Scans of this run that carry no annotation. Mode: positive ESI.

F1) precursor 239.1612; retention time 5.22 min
MZ: [83.9919,85.9642,121.1000,125.9866,134.1042,138.1353,141.0818,159.1172,179.1431,181.0501,183.0831,190.2067,198.0765,205.1868,210.0966,214.1869,216.1136,219.1702,223.1690,237.1509,237.2240,239.1608]
i: [166,121,92,158,53,126,158,108,89,87,39,71,63,89,108,163,116,137,105,192,66,999]

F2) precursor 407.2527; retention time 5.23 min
MZ: [93.0408,121.0513,125.0968,145.1029,147.0803,175.0062,217.1976,249.0722,253.1691,279.2310,283.1317,292.8996,304.2202,335.0690,360.8901,367.1060,389.2397,397.2305,404.7350,405.2233,405.2606,407.2480]
i: [264,328,211,296,264,190,238,254,296,243,248,217,338,201,233,206,248,201,190,333,344,999]

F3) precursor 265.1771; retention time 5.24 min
MZ: [88.8858,111.1191,162.0587,167.0087,205.8431,209.0853,224.0053,244.9962,247.1643,248.1653,249.1382,263.1363,265.1761]
i: [74,370,481,382,382,284,691,555,481,444,407,641,999]

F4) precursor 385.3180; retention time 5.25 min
MZ: [91.0606,121.1022,130.0989,151.0704,163.0738,171.0271,233.1220,251.1213,292.8792,298.1068,299.1593,315.1828,315.2676,358.3802,363.2115,382.2689,383.2072,383.2339]
i: [317,309,300,89,357,195,398,390,260,244,284,300,244,349,349,284,349,999]

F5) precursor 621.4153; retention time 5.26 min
MZ: [143.0841,201.0145,202.1334,221.1103,289.0902,291.1989,312.2954,313.1648,358.1653,447.2501,449.2094,501.3173,503.2398,529.0840,555.1860,576.3414,582.1566,598.7638,602.3780,619.3206,619.8636,621.4161]
i: [75,104,62,77,65,79,74,65,70,64,72,62,94,84,67,65,65,105,97,87,64,999]

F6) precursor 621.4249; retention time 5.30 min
MZ: [79.0187,160.9079,167.2043,199.1620,223.1482,332.2660,336.2103,376.2418,393.2145,400.1076,415.1313,421.2731,477.2729,500.1451,553.1387,572.4111,594.2191,612.3646,619.2841,619.3256,619.3890,621.4180]
i: [171,220,198,166,180,185,198,180,203,198,171,171,185,185,180,175,180,207,185,279,508,999]

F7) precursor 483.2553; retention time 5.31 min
MZ: [98.0973,105.0680,213.9104,222.9016,258.1464,265.2521,296.1994,318.2148,319.8999,339.1693,371.1710,376.2150,391.2911,414.8680,425.0933,459.0880,464.2452,466.2973,468.8795,481.2678,481.3320,483.2585]
i: [119,122,136,148,96,125,116,116,105,105,107,99,142,99,134,125,113,116,110,163,122,999]

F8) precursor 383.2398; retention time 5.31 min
MZ: [111.1234,124.9901,127.0254,132.9659,141.0607,175.1091,185.1058,223.0561,240.1360,240.9509,270.0548,313.1991,313.2531,348.0010,366.2220,367.9800,380.2774,381.1453,381.2136,381.2639,381.3059,383.2417]
i: [160,169,138,169,209,169,275,146,178,160,275,195,146,266,160,142,244,151,173,515,271,999]

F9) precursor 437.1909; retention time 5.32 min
MZ: [121.0399,134.1020,139.0491,141.9722,147.1142,223.1245,247.0161,253.0363,259.7092,277.1789,330.9289,338.3268,352.9080,375.1310,378.1515,397.2030,420.2364,434.3970,435.1482,435.2377,435.2781,437.1901]
i: [151,125,133,177,118,251,159,151,144,133,125,122,114,151,147,122,144,170,147,288,442,999]

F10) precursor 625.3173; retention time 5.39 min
MZ: [151.1097,171.0975,199.1651,211.0847,227.1262,355.2263,362.1772,375.1813,437.1959,451.3259,510.9222,595.2098,603.3416,609.3703,610.7460,622.3571,622.4390,622.7554,622.8578,623.2804,623.3595,625.3173]
i: [146,129,117,132,172,135,160,123,223,132,120,132,143,126,160,369,135,126,369,129,169,999]

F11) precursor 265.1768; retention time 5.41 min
MZ: [109.1018,137.0941,151.0731,179.0022,206.1204,222.1002,225.1300,236.0364,245.1556,251.2036,259.2734,263.1238,263.1562,265.1780]
i: [134,117,111,117,83,131,95,136,114,147,42,95,173,999]

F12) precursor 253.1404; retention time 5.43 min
MZ: [95.0540,105.0692,135.1250,149.1514,161.0949,166.0867,195.0269,198.1579,217.1977,219.2086,237.1751,251.1245,251.1847,253.1415]
i: [181,141,159,203,217,71,159,66,159,225,181,137,177,999]

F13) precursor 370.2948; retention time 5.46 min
MZ: [99.0834,148.9229,161.1301,162.0840,222.9193,268.2643,269.2654,286.1671,291.2601,303.6892,308.1415,311.1234,311.2205,317.0121,324.2931,327.2531,348.1827,353.2069,354.2437,368.2088,368.2517,370.2927]
i: [189,136,160,173,173,381,193,209,165,165,148,445,197,180,173,148,160,205,136,160,189,999]

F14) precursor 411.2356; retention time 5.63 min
MZ: [139.0350,148.1274,161.1353,165.0930,212.0983,270.1496,279.1506,281.1761,312.1304,321.1933,327.0949,335.0910,338.0413,343.1247,343.1653,344.6970,345.1443,353.1809,363.6746,390.1816,409.2559,411.2352]
i: [180,195,185,161,185,190,200,180,224,210,239,166,219,258,214,214,239,268,205,205,229,999]

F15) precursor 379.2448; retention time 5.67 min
MZ: [135.0741,142.9343,150.1692,153.0610,211.0615,216.0875,248.9185,303.1765,311.1262,312.1200,313.1264,313.2180,317.2464,323.2191,329.1248,336.0500,359.9571,376.6591,377.1653,377.2083,377.2358,379.2433]
i: [259,465,328,389,313,343,267,313,610,259,549,282,275,275,336,282,397,297,328,534,648,999]

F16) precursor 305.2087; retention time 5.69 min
MZ: [121.0651,128.9370,128.9732,161.0950,189.0941,205.9404,221.1875,238.0803,245.0681,249.2201,255.2797,260.1522,284.2920,285.3007,300.2242,302.2243,302.2969,303.1889,303.3164,305.2104]
i: [161,178,128,58,161,227,120,178,169,145,132,136,190,132,223,145,371,178,190,999]

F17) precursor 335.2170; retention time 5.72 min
MZ: [130.9176,225.1121,240.8801,258.2938,263.2368,273.2304,274.1029,280.0928,290.1577,301.2391,332.3089,333.1988,333.2432,333.2904,333.3174,335.2174]
i: [202,172,50,192,242,288,172,136,101,202,247,166,222,172,182,999]

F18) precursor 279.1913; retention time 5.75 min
MZ: [122.1077,128.9507,141.1294,149.0277,161.1305,176.1485,185.1575,207.1391,212.0663,215.1409,219.1383,228.2406,245.1899,256.9713,259.2159,261.1968,263.2046,277.1708,277.1933,277.2209,279.1916]
i: [275,219,275,244,256,306,437,275,219,269,169,262,131,50,162,231,256,212,256,287,999]

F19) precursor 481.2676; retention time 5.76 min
MZ: [100.0845,155.0664,199.1674,201.0739,207.1159,333.1630,343.1306,372.2071,372.2686,415.7361,416.2354,437.1891,439.1263,445.2451,449.6698,461.1244,464.2882,465.2794,465.3137,469.4487,478.2469,481.2679]
i: [69,69,121,62,80,68,55,74,55,62,68,61,56,78,68,59,61,74,80,64,69,999]

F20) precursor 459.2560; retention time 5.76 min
MZ: [89.8832,96.9926,199.1696,203.1337,232.1871,245.1522,249.1698,250.1730,251.0962,263.1494,265.0901,273.1775,292.6819,324.2934,355.1212,371.1711,375.1927,405.3161,419.1641,456.2480,457.2817,459.2549]
i: [57,63,98,59,51,38,49,41,46,42,45,38,38,55,40,50,50,37,42,37,48,999]

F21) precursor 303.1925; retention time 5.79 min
MZ: [160.9130,168.8399,173.9363,177.1640,195.8559,197.8022,199.2098,212.2311,212.2566,238.2798,240.2377,256.2630,260.2419,265.1732,265.1969,266.2805,267.2720,283.2858,284.2924,285.3026,286.2178,303.1936]
i: [204,136,166,192,155,226,207,151,215,151,143,151,136,358,192,170,140,143,162,305,136,999]

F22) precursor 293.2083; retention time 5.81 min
MZ: [135.1135,175.1512,187.0171,214.1114,218.9141,226.1134,226.9612,234.9277,236.0669,249.2169,253.1630,253.2137,255.2224,261.7050,275.1878,276.1991,276.2354,291.1922,291.2264,291.2604,293.2113]
i: [283,187,265,162,277,138,247,187,66,217,325,271,217,259,205,187,199,837,108,180,999]

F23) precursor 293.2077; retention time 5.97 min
MZ: [97.1004,121.0585,135.0926,157.1233,165.9969,167.0191,179.1432,196.0009,209.0796,215.1376,221.0631,235.2157,237.1199,243.1432,253.0965,254.1456,273.0919,275.1963,276.1913,291.1965,291.2297,293.2112]
i: [154,115,151,141,141,121,138,131,138,121,141,177,118,144,121,147,147,593,131,387,105,999]

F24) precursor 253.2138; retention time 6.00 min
MZ: [95.0812,109.1033,111.0815,113.0557,115.0729,125.1437,129.0817,147.1191,149.1369,153.1275,161.0925,163.1654,165.1187,167.1401,190.0560,193.1940,194.2023,215.1786,217.1978,237.1844,237.2672,251.1246]
i: [558,635,415,622,571,428,675,609,584,649,480,532,532,519,675,999,428,584,869,454,752,519]

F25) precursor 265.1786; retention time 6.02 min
MZ: [98.9862,107.0636,121.0301,143.1081,193.1636,197.1562,211.1157,211.1315,215.0822,219.1439,232.2114,236.0944,242.8734,247.2133,249.1290,263.1194,263.2010,265.1767]
i: [263,323,197,263,150,251,269,263,174,227,227,161,293,215,221,287,138,999]

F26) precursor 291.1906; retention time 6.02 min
MZ: [133.0990,232.8943,233.0857,252.8686,258.8344,288.7658,289.1599,291.1940]
i: [218,234,212,218,195,184,380,999]

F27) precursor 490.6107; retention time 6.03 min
MZ: [119.0761,175.1144,209.1661,227.1951,231.1723,249.1730,261.0968,274.1620,303.2250,337.1236,347.2887,356.1581,356.9200,383.1549,409.1236,423.1316,425.1342,453.3237,471.3481,476.3259,476.7561,488.9357]
i: [500,467,717,999,510,510,369,804,391,391,391,445,456,402,402,423,413,510,576,532,576,489]

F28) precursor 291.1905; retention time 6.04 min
MZ: [97.0122,97.0279,105.0365,122.8763,123.1213,128.0593,154.0894,165.1288,169.8656,171.0870,171.1312,173.0895,188.0008,212.1413,229.2034,231.1298,239.1223,245.1646,251.1339,275.2093,289.1458,291.1924]
i: [147,153,104,98,104,127,150,127,183,121,98,189,121,170,140,157,144,170,121,118,382,999]

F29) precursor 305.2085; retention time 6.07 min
MZ: [104.8653,121.0454,171.7985,179.1405,179.2231,191.1440,200.7720,219.1792,234.1412,244.1156,257.0380,258.0345,267.1257,283.0180,287.1817,287.2155,289.2090,295.1898,302.2449,303.1625,303.1972,303.2232]
i: [307,711,749,749,211,672,788,999,769,269,922,903,941,557,538,691,634,576,749,672,711,864]

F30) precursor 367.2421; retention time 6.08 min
MZ: [93.0678,109.0664,123.0352,134.1043,147.1167,161.1353,193.1884,206.1460,212.8347,219.1704,227.8015,233.2163,305.7010,321.1970,321.2576,327.1994,349.2906,352.3287,365.1386,365.2249,365.2730,367.2462]
i: [137,152,160,199,211,164,156,176,156,156,183,191,199,148,148,144,148,191,324,203,234,999]

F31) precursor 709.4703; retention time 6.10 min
MZ: [189.1215,225.1240,228.7669,259.0939,291.1993,358.2563,365.1393,366.1324,370.2477,400.1833,411.1229,470.9507,516.9276,603.3269,628.3320,635.4663,656.1216,665.0376,687.4056,706.9649,707.3895,709.4727]
i: [181,209,205,302,237,205,618,265,218,190,190,237,293,200,200,205,195,237,205,195,190,999]

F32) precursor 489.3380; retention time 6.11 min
MZ: [103.8568,143.0843,187.1396,193.1719,218.0640,235.0681,259.0683,289.2700,331.2224,347.2294,372.1995,393.1518,394.1311,399.2924,410.2557,420.1794,422.9869,446.1360,446.9140,486.3852,487.3818,489.3408]
i: [37,41,39,40,31,36,36,33,40,33,38,33,35,36,32,36,45,38,45,54,102,999]

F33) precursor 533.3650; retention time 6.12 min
MZ: [132.0312,140.9945,167.0861,177.1191,209.1488,227.2012,245.1305,275.1186,279.1242,279.1574,326.1671,340.7952,344.2245,399.1800,400.1942,425.2248,436.3615,506.0303,530.3428,531.3652,531.6056,533.3644]
i: [43,54,39,61,48,50,43,43,55,42,53,48,44,103,46,49,50,44,51,68,62,999]

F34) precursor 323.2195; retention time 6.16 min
MZ: [92.8777,108.0916,111.0415,137.1033,167.0782,184.2240,189.9571,201.8450,215.1055,232.2022,245.1957,257.1974,265.2487,285.2758,286.8073,321.1719,321.2297,321.2377,323.2175]
i: [37,70,87,42,68,100,65,48,82,51,71,71,53,75,15,59,54,22,999]

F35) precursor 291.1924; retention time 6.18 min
MZ: [100.1004,136.1240,140.0437,142.1122,153.0708,158.9799,183.1020,207.1015,215.1960,216.2601,235.1412,245.1927,247.2038,252.0337,272.2013,285.1045,288.9755,289.1508,289.1725,291.1932]
i: [62,65,54,38,65,40,93,56,49,46,72,61,72,78,75,61,19,101,53,999]

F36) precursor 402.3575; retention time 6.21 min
MZ: [109.0913,113.0598,151.0957,171.1443,172.8592,191.2100,222.7471,239.2385,258.2487,278.0013,278.1805,283.2661,283.8288,297.2931,319.2750,320.2859,321.2883,343.1911,399.1755,400.1824,400.3410,402.3532]
i: [52,78,187,67,56,66,53,130,74,89,71,153,60,49,60,81,86,52,73,207,999,264]

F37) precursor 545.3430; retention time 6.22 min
MZ: [133.0645,165.1671,219.2175,237.0801,254.2059,274.2476,275.7493,285.1515,287.1951,319.1965,327.1849,343.2159,383.1840,413.2723,438.1841,461.3209,480.4961,498.4919,498.7497,531.2061,542.2445,545.3472]
i: [275,234,356,298,263,280,251,234,269,304,240,257,251,321,269,397,251,263,251,240,275,999]

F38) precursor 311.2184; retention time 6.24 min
MZ: [94.0978,142.9390,143.1056,210.1573,239.0207,267.1288,272.8748,293.2404,295.2299,300.3309,309.0577,309.1242,309.1667,309.2361,311.2203]
i: [79,108,104,90,75,117,88,79,108,37,64,64,84,66,999]

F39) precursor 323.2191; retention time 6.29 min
MZ: [105.0345,125.0857,137.1570,145.9698,154.1883,195.1380,258.2711,260.8620,263.2009,267.1354,280.0359,287.2289,303.2336,305.2557,320.3485,321.1613,321.2376,321.2659,323.2187]
i: [218,213,73,50,223,241,204,118,159,132,27,213,118,141,159,114,486,195,999]

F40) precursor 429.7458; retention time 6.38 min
MZ: [133.0852,187.1232,220.1762,226.9671,227.2029,228.2059,239.1470,243.2022,253.1788,265.2456,311.8597,317.2073,321.9429,349.1678,361.1890,369.1530,387.3014,410.9895,425.3108,427.1516,427.3643,429.7471]
i: [176,269,225,186,343,181,186,240,171,186,211,181,230,166,220,230,196,166,206,186,651,999]

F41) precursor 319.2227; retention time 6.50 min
MZ: [125.9330,149.8620,152.9600,153.0880,153.8252,163.1424,198.8813,200.2478,218.1520,257.1847,261.1834,274.1651,285.2381,286.2178,299.2764,301.2146,302.2150,302.2482,303.2407,304.2237,317.2048,319.2245]
i: [135,114,170,142,132,156,132,142,149,142,111,153,173,118,146,326,250,142,177,97,225,999]

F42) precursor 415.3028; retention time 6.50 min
MZ: [121.1001,124.0860,132.0562,151.0802,194.2271,227.2730,245.1988,246.1128,297.1717,301.1452,301.1731,306.7945,316.1517,319.8143,339.1854,340.1890,355.2260,355.2798,356.2771,374.8302,413.2555,415.3055]
i: [123,145,166,139,105,105,160,111,145,154,130,117,130,123,120,136,148,265,136,142,148,999]

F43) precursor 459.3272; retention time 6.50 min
MZ: [135.0023,142.0741,152.1144,165.1697,246.9222,301.9611,313.2248,325.2294,343.1799,343.2242,353.1322,371.1632,392.1221,406.0776,440.1527,456.2606,457.1665,457.2862,457.3453,457.3964,459.3263]
i: [148,110,106,106,163,133,110,95,148,114,80,106,42,171,125,213,57,475,99,167,999]

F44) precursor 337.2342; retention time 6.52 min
MZ: [93.0025,121.1286,123.1147,133.1036,142.9391,163.1171,188.8342,193.1138,200.8031,206.0489,228.2403,259.7831,259.9371,270.0091,277.1790,280.7792,288.7354,293.2133,295.1590,335.2107,335.2515,337.2344]
i: [47,53,60,64,61,64,60,53,49,74,47,67,74,58,74,57,54,50,126,51,53,999]

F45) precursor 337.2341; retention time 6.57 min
MZ: [114.0907,154.9877,177.1111,179.1565,218.1227,225.2165,279.2804,291.1891,299.1492,319.9747,320.9189,330.8783,334.1737,335.1805,335.2114,335.2643,337.2362]
i: [161,106,124,139,117,187,183,161,91,124,84,183,55,121,40,183,999]

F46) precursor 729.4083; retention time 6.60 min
MZ: [132.1295,189.0530,199.0892,225.1179,237.2242,258.1368,413.1926,413.2204,575.3533,636.7159,641.3391,649.0947,649.4490,650.4523,651.4537,663.3063,663.3513,683.7262,693.8963,695.3889,727.1041,727.4565]
i: [82,76,102,81,71,79,107,71,65,71,99,65,999,477,104,74,94,65,82,71,96,790]

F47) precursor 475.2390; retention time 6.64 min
MZ: [119.0849,196.0512,211.1368,224.9210,254.1490,280.2760,294.2163,309.3275,315.2786,327.1313,337.2261,359.1912,364.2483,403.3034,424.2282,424.2826,425.7751,441.7748,455.3348,472.7364,473.3430,475.2430]
i: [75,68,83,72,73,70,60,64,64,65,67,65,78,62,62,310,86,65,81,75,81,999]

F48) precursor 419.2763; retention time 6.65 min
MZ: [127.0545,158.1078,183.0885,189.0448,226.9581,234.8971,254.0948,266.2579,283.1586,293.1281,297.7944,319.2346,333.2429,335.9442,342.4136,350.2360,351.2387,380.2482,401.3430,417.2267,417.2620,419.2760]
i: [51,77,53,46,46,46,48,76,74,63,51,73,56,46,51,53,59,48,52,69,117,999]

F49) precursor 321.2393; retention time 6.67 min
MZ: [121.0344,123.1191,151.1047,171.1208,175.1064,212.2108,214.7845,261.1706,281.1159,282.2115,283.2724,285.2431,287.2018,289.1310,294.2023,303.2299,308.9877,314.2824,318.2573,319.0638,319.2228,321.2393]
i: [47,58,39,51,37,37,50,41,37,44,48,56,41,43,43,39,42,49,40,46,555,999]

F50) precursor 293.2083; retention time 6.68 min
MZ: [107.0821,149.0274,149.1319,155.0272,158.9573,171.1286,183.9621,226.9520,254.2058,257.2262,259.1001,267.1646,276.3180,279.1339,291.1157,291.1617,291.2040,293.2069]
i: [173,240,206,229,234,184,190,184,190,179,184,240,145,173,273,162,285,999]

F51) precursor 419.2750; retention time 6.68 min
MZ: [112.0463,150.1277,238.1538,239.1438,242.0612,267.1223,270.3033,294.7010,308.8932,315.6565,321.2336,325.2401,331.2583,352.2950,353.1771,381.2656,381.4016,416.3814,416.7795,417.2592,417.2997,419.2776]
i: [86,80,92,70,74,63,80,113,78,96,211,74,84,70,72,72,72,78,68,94,117,999]

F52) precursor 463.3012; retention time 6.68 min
MZ: [119.0891,189.1350,191.1797,207.1358,209.1947,271.2007,289.1649,312.2217,319.2238,325.2273,325.2545,368.0181,378.2520,386.2679,395.1231,410.1949,413.2763,417.2550,422.9252,451.9346,457.7966,463.3014]
i: [100,74,105,84,69,64,62,64,65,69,84,75,87,79,69,72,100,70,62,74,59,999]

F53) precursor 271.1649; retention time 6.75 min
MZ: [111.1108,123.1169,158.9599,171.1183,189.1680,207.2133,210.1459,210.1834,225.1776,225.2164,229.2246,233.1556,233.1799,241.8261,243.1927,250.0345,251.2003,254.2408,267.9103,271.1615]
i: [193,244,138,226,147,235,124,143,124,198,180,207,60,143,244,175,180,69,110,999]

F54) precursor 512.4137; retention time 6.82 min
MZ: [133.0782,177.1146,213.2270,221.1380,259.1772,301.2728,302.2762,309.1794,327.2020,328.1687,350.2847,398.2722,407.3309,495.3862,496.3864,504.3127,509.3006,509.3624,509.6679,509.8001,510.3011,512.4124]
i: [156,264,235,144,162,332,182,141,182,141,162,150,232,635,379,141,273,141,217,582,241,999]

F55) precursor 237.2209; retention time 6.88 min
MZ: [95.0850,111.0814,111.8988,121.0935,133.0898,135.1203,149.1295,153.1618,159.0777,163.1500,171.8192,197.0219,216.0581,219.2174,220.1998,235.1307]
i: [379,272,379,333,204,98,242,242,197,303,280,189,356,416,295,999]

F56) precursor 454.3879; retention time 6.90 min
MZ: [131.0860,169.0831,223.1482,235.2785,283.1954,315.2323,319.1811,320.2487,327.3577,339.1619,367.2930,373.2059,375.2041,389.2739,395.3210,396.3109,411.1548,413.2560,430.2214,440.1945,452.2604,454.3867]
i: [213,163,309,188,176,100,163,134,150,138,159,213,100,167,142,230,117,105,142,109,259,999]

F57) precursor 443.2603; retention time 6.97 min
MZ: [150.0570,171.1078,223.1721,225.1298,255.2346,274.0367,283.6880,295.2308,297.9214,325.2474,332.9413,360.2704,377.3159,417.2429,420.3751,423.3592,428.3535,440.3575,441.2234,441.2999,441.3273,443.2621]
i: [49,58,41,70,61,52,68,39,43,73,52,57,41,53,61,56,54,43,57,66,57,999]

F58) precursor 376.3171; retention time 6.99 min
MZ: [109.1039,136.0707,137.0638,153.0167,173.1185,195.1266,258.1465,259.2349,287.2364,297.1183,307.2238,311.1293,321.1401,338.6786,343.2209,349.1830,359.2326,360.1687,372.7911,374.2848,374.3137,376.3180]
i: [92,80,110,88,100,98,112,71,108,77,69,116,80,69,80,84,67,104,80,84,296,999]

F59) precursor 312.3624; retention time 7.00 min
MZ: [101.9349,105.8787,113.1255,122.0350,126.9896,137.1407,173.1656,177.1721,187.8346,227.7896,238.0159,239.2364,269.1899,271.2468,275.2382,287.1178,292.8762,296.2853,309.8563,310.3154,312.3634]
i: [48,50,43,65,56,107,66,76,60,36,50,69,94,69,46,65,94,51,38,71,999]

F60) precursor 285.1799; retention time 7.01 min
MZ: [119.0848,137.1301,150.1351,160.0231,174.1255,179.1778,189.1625,193.1082,206.2003,223.0978,229.0107,238.9470,239.2301,251.2665,266.2677,267.7995,283.1185,283.3496,285.1793]
i: [100,134,111,105,97,111,111,105,54,97,142,85,108,105,65,88,48,145,999]

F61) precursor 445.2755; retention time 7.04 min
MZ: [144.1671,193.1579,215.1288,222.9313,255.2382,305.2000,322.9578,335.2768,381.1957,384.3107,398.8507,409.2522,411.2436,427.4024,431.3037,439.8271,440.5328,442.3939,443.1894,443.3296,443.3937,445.2748]
i: [98,68,82,57,68,66,70,66,71,87,64,70,64,57,71,61,61,184,134,426,184,999]

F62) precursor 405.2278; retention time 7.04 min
MZ: [136.0497,203.0372,203.1734,204.9218,205.1242,239.2393,276.9966,291.1447,297.1798,319.9888,324.7952,325.2258,325.2684,326.2735,327.2785,339.2449,340.2551,343.2132,361.2381,403.2010,403.2630,405.2217]
i: [78,105,98,107,66,91,89,142,121,75,87,96,999,103,137,137,112,82,82,110,75,87]

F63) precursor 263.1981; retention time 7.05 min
MZ: [96.0911,117.9581,149.1369,160.1390,201.1727,206.0975,222.1565,241.1124,242.8733,247.1444,260.7560,261.1087,261.1354]
i: [240,333,573,639,147,693,612,999,746,533,440,586,306]

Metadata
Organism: Homo sapiens
Mass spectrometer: maXis
Preparation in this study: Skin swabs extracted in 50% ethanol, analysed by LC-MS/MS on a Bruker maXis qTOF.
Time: day 5
Material: facial skin swab
Data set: 3D molecular analysis of skin surface Time Course -man-Face. MS/MS Data
Repository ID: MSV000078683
